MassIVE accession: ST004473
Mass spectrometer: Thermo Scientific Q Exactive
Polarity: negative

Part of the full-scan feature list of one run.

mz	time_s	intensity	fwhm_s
606.329	417	1.1e5	27
461.659	417	1.1e5	34
799.341	417	1.1e5	23
836.508	417	1.1e5	16
479.326	417	1.1e5	26
514.661	417	1.0e5	44
642.996	417	1.0e5	46
978.682	417	1.0e5	19
925.014	417	1.0e5	16
943.014	417	9.8e4	80
926.344	417	9.3e4	33
149.024	417	9.3e4	79
979.347	417	9.1e4	17
982.009	417	9.1e4	10
917.510	417	9.0e4	59
357.482	417	8.9e4	21
254.971	417	8.7e4	29
231.953	417	8.6e4	14
447.985	417	8.6e4	50
549.997	417	8.5e4	44
821.003	417	8.3e4	46
675.669	417	8.1e4	53
468.981	417	8.0e4	49
365.247	417	7.8e4	123
586.664	417	7.7e4	63
768.667	417	7.6e4	66
495.662	417	7.5e4	43
572.990	417	7.4e4	39
392.985	417	7.0e4	36
764.008	417	6.7e4	59
494.484	417	6.4e4	10
201.967	417	6.2e4	54
463.488	417	6.2e4	19
540.497	417	6.0e4	89
890.510	417	5.6e4	17
699.328	417	5.5e4	9
180.947	417	5.4e4	30
332.479	419	4.0e5	56
110.917	419	3.8e5	52
146.967	419	3.7e5	40
836.675	419	3.6e5	43
252.974	419	3.4e5	82
445.322	419	3.3e5	31
352.989	419	3.3e5	50
276.480	419	3.3e5	19
275.481	419	3.3e5	41
623.997	419	3.2e5	17
434.491	419	2.8e5	59
783.007	419	2.8e5	21
784.337	419	2.7e5	27
513.996	419	2.7e5	59
172.098	419	2.7e5	10
438.485	419	2.6e5	62
622.998	419	2.6e5	20
492.487	419	2.5e5	53
553.325	419	2.3e5	52
326.488	419	2.2e5	17
544.491	419	2.2e5	24
622.000	419	2.2e5	24
274.483	419	2.2e5	34
380.489	419	2.2e5	19
277.478	419	2.2e5	17
443.991	419	2.1e5	40
598.493	419	2.1e5	27
543.493	419	2.1e5	57
514.994	419	2.1e5	66
595.498	419	2.0e5	19
428.985	419	2.0e5	33
462.324	419	1.9e5	14
193.070	419	1.8e5	26
519.987	419	1.8e5	44
541.496	419	1.7e5	19
359.979	419	1.7e5	27
642.330	419	1.7e5	27
307.974	419	1.7e5	26
409.321	419	1.6e5	33
835.011	419	1.6e5	21
501.653	419	1.5e5	21
458.996	419	1.5e5	95
766.004	419	1.5e5	7
439.484	419	1.5e5	54
447.319	419	1.5e5	39
518.655	419	1.4e5	43
802.672	419	1.4e5	23
587.995	419	1.4e5	26
874.673	419	1.4e5	26
410.652	419	1.4e5	23
765.339	419	1.3e5	40
660.663	419	1.3e5	57
787.000	419	1.2e5	17
678.997	419	1.2e5	20
678.331	419	1.2e5	16
147.066	419	1.1e5	47
486.496	419	9.6e4	33
192.067	419	9.4e4	19
328.983	419	8.7e4	17
143.970	419	8.1e4	31
141.973	419	7.8e4	43
624.662	419	7.7e4	36
732.665	419	7.6e4	50
129.940	419	7.6e4	16
356.483	419	7.3e4	56
820.338	419	7.3e4	31
839.504	419	6.9e4	21
355.485	419	6.8e4	50
596.496	420	2.9e5	19
487.494	420	2.6e5	60
597.495	420	2.4e5	19
542.494	420	2.4e5	59
640.999	420	2.1e5	20
624.995	420	2.1e5	113
570.993	420	1.8e5	30
659.332	420	1.8e5	16
802.006	420	1.8e5	40
413.981	420	1.7e5	24
545.490	420	1.7e5	16
429.651	420	1.6e5	17
599.492	420	1.4e5	17
621.001	420	1.4e5	10
768.002	420	1.4e5	7
730.668	420	1.4e5	7
203.042	420	1.4e5	59
360.977	420	1.4e5	41
840.669	420	1.4e5	23
178.950	420	1.3e5	47
643.661	420	1.2e5	10
677.666	420	1.2e5	31
697.996	420	1.2e5	43
176.953	420	1.1e5	50
196.973	420	1.1e5	60
329.982	420	1.1e5	52
105.019	420	1.0e5	17
944.679	420	1.0e5	17
842.001	420	9.7e4	53
875.338	420	9.4e4	60
871.344	420	9.2e4	46
502.319	420	9.0e4	43
781.010	420	8.9e4	70
819.673	420	8.5e4	40
194.976	420	8.1e4	30
138.067	420	8.0e4	9
916.512	420	7.9e4	30
291.210	420	7.7e4	53
319.241	420	6.8e4	56
593.501	420	6.4e4	14
608.325	420	5.5e4	13
116.035	421	4.0e5	14
173.082	421	3.9e5	10
159.066	421	3.5e5	7
88.004	421	3.2e5	17
102.020	421	2.9e5	13
112.999	421	1.8e5	16
567.998	421	9.0e4	60
782.008	421	8.2e4	57
174.104	421	6.9e4	9
213.045	421	6.4e4	7
122.045	421	6.4e4	13
329.093	423	3.9e5	11
144.067	423	3.3e5	11
121.033	423	1.7e5	39
130.051	423	1.3e5	16
185.082	423	9.6e4	19
171.066	423	7.4e4	26
163.040	423	6.9e4	20
125.097	423	5.7e4	23
182.002	423	5.0e4	16
108.057	423	4.3e4	6
87.009	424	3.3e5	49
198.954	424	3.2e5	23
165.078	424	2.4e5	14
98.025	424	1.8e5	53
144.870	424	1.7e5	13
74.024	424	1.6e5	49
146.867	424	1.6e5	13
126.031	424	1.4e5	40
200.932	424	1.3e5	11
127.015	424	1.3e5	221
198.934	424	1.2e5	13
110.899	424	1.0e5	14
137.024	424	1.0e5	141
201.113	424	9.9e4	16
137.083	424	9.7e4	13
128.072	424	9.1e4	17
117.056	424	9.0e4	97
269.212	424	8.8e4	35
197.958	424	7.9e4	185
186.113	424	6.3e4	17
112.040	424	6.3e4	20
91.031	424	6.1e4	9
126.056	424	5.6e4	14
118.051	424	5.5e4	36
148.864	424	5.3e4	10
179.038	426	2.8e5	6
143.071	426	1.8e5	97
218.093	426	1.8e5	62
118.969	426	1.4e5	55
71.013	426	1.2e5	107
131.071	426	1.1e5	161
220.971	426	1.0e5	16
252.942	426	9.7e4	11
130.889	426	9.0e4	7
141.092	426	6.8e4	100
156.067	426	6.1e4	43
192.958	426	5.5e4	22
99.045	426	4.4e4	99
128.901	426	4.0e4	14
116.972	427	4.1e5	68
164.839	427	3.9e5	10
206.040	427	3.6e5	9
138.020	427	2.7e5	78
258.921	427	2.7e5	14
276.978	427	2.0e5	7
166.835	427	1.6e5	10
276.932	427	1.3e5	11
130.996	427	1.3e5	18
108.045	427	1.3e5	14
128.892	427	1.1e5	10
323.011	427	1.1e5	10
113.055	427	9.2e4	233
86.025	427	8.8e4	123
122.025	427	8.5e4	10
205.047	427	8.4e4	9
329.923	427	8.1e4	11
335.125	427	7.8e4	11
137.987	427	7.7e4	9
278.975	427	6.4e4	6
168.136	427	6.4e4	11
232.925	427	6.2e4	29
365.011	427	6.2e4	6
222.991	427	5.9e4	7
89.035	427	5.7e4	30
126.904	427	5.7e4	20
167.997	427	4.9e4	9
160.040	427	4.6e4	14
115.004	427	4.5e4	13
171.056	427	4.5e4	11
275.981	427	4.4e4	6
111.009	427	4.3e4	55
99.020	427	3.4e4	33
89.015	427	3.4e4	26
121.053	427	3.3e4	11
236.045	429	4.0e5	10
162.842	429	3.6e5	10
155.911	429	3.2e5	6
173.004	429	2.9e5	11
146.025	429	2.7e5	27
98.967	429	2.6e5	26
157.908	429	2.3e5	6
130.957	429	2.3e5	11
287.034	429	2.3e5	7
135.895	429	2.1e5	20
164.838	429	1.5e5	10
312.908	429	1.4e5	13
187.039	429	1.4e5	13
223.029	429	1.3e5	9
225.026	429	1.1e5	9
188.023	429	1.1e5	10
175.001	429	1.1e5	14
166.836	429	9.9e4	10
233.045	429	9.7e4	10
132.900	429	9.2e4	17
464.302	429	8.7e4	13
132.954	429	8.4e4	16
329.081	429	8.3e4	4
80.965	429	7.7e4	10
118.030	429	7.4e4	80
154.881	429	7.0e4	13
226.014	429	6.8e4	9
120.045	429	6.7e4	13
147.031	429	6.7e4	9
145.041	429	6.6e4	29
231.062	429	5.9e4	7
123.020	429	5.8e4	11
300.968	429	5.7e4	9
168.832	429	5.6e4	9
286.038	429	5.4e4	6
151.062	429	5.2e4	30
170.082	429	5.0e4	14
186.041	429	4.6e4	6
110.025	429	4.4e4	64
222.968	429	4.1e4	11
243.082	430	3.9e5	35
171.139	430	3.6e5	383
210.932	430	3.4e5	16
154.062	430	3.1e5	38
152.884	430	2.2e5	13
268.801	430	2.0e5	13
205.050	430	2.0e5	19
144.045	430	2.0e5	58
158.061	430	1.9e5	33
150.886	430	1.7e5	16
220.031	430	1.7e5	13
270.798	430	1.5e5	11
266.804	430	1.3e5	13
210.842	430	1.2e5	11
94.030	430	1.0e5	26
152.035	430	9.9e4	100
326.760	430	7.0e4	9
137.892	430	7.0e4	17
207.047	430	6.4e4	17
127.076	430	5.9e4	159
253.033	430	5.8e4	11
212.839	430	5.7e4	11
211.931	430	5.3e4	11
246.913	430	5.3e4	9
173.045	430	5.2e4	9
107.050	430	5.1e4	32
165.837	430	5.0e4	13
328.757	430	5.0e4	9
189.036	430	4.9e4	10
76.959	430	4.8e4	25
272.795	430	4.7e4	11
76.031	430	4.6e4	24
165.050	430	4.4e4	67
110.976	430	3.9e4	7
228.205	430	3.8e4	120
172.088	430	3.7e4	38
304.872	430	3.5e4	9
197.808	430	3.5e4	11
111.045	430	3.4e4	33
209.949	431	3.5e5	7
135.045	431	3.0e5	158
171.103	431	2.1e5	611
250.981	431	1.7e5	16
89.043	431	1.4e5	36
85.029	431	1.3e5	232
136.040	431	8.9e4	30
209.934	431	8.1e4	17
186.104	431	7.2e4	123
192.030	431	6.5e4	11
252.979	431	6.4e4	16
213.052	431	5.2e4	19
194.046	431	4.9e4	11
211.036	431	4.7e4	29
263.097	431	3.8e4	35
203.046	431	3.8e4	26
244.916	431	3.7e4	10
324.763	431	3.6e4	9
124.040	431	3.6e4	27
74.024	433	2.8e5	38
74.962	433	1.1e5	51
162.020	433	7.6e4	150
182.057	433	6.2e4	38
189.861	433	5.8e4	10
135.048	433	3.8e4	35
187.061	433	3.6e4	25
220.179	433	3.4e4	104
156.001	434	1.1e5	123
115.070	436	2.1e5	346
235.954	436	1.1e5	64
263.063	436	8.8e4	12
95.010	436	5.8e4	60
132.920	436	4.0e4	29
214.884	436	3.9e4	13
121.072	436	3.5e4	67
119.947	437	3.7e5	54
106.041	437	3.6e5	70
76.970	437	3.3e5	86
286.912	437	5.5e4	25
107.036	437	4.1e4	47
102.064	437	3.6e4	89
250.835	439	5.4e4	17
159.066	439	5.1e4	7
156.005	439	4.8e4	120
235.072	440	1.7e5	7
165.019	440	4.2e4	96
248.838	440	3.7e4	13
243.062	441	3.6e5	9
129.092	441	3.2e5	100
111.020	441	1.7e5	196
306.058	441	1.5e5	9
256.851	441	5.9e4	19
303.083	441	4.9e4	7
142.051	443	3.7e5	13
96.977	443	1.3e5	78
121.944	443	1.2e5	60
198.892	443	1.1e5	36
158.127	443	7.0e4	128
390.294	443	4.9e4	89
98.061	444	1.6e5	13
258.848	444	6.0e4	20
81.046	444	3.4e4	101
199.170	446	2.9e5	356
86.000	446	1.5e5	120
82.030	446	6.6e4	101
250.145	446	4.8e4	120
389.291	447	2.3e5	124
200.889	447	7.6e4	36
156.998	447	7.4e4	115
302.066	447	7.2e4	9
326.111	447	7.0e4	9
136.991	447	5.5e4	168
134.973	447	4.6e4	81
246.056	449	3.8e5	44
261.067	449	9.2e4	30
151.061	449	6.1e4	61
304.857	449	4.3e4	38
112.052	450	3.6e5	101
232.979	450	4.3e4	113
238.885	452	6.1e4	41
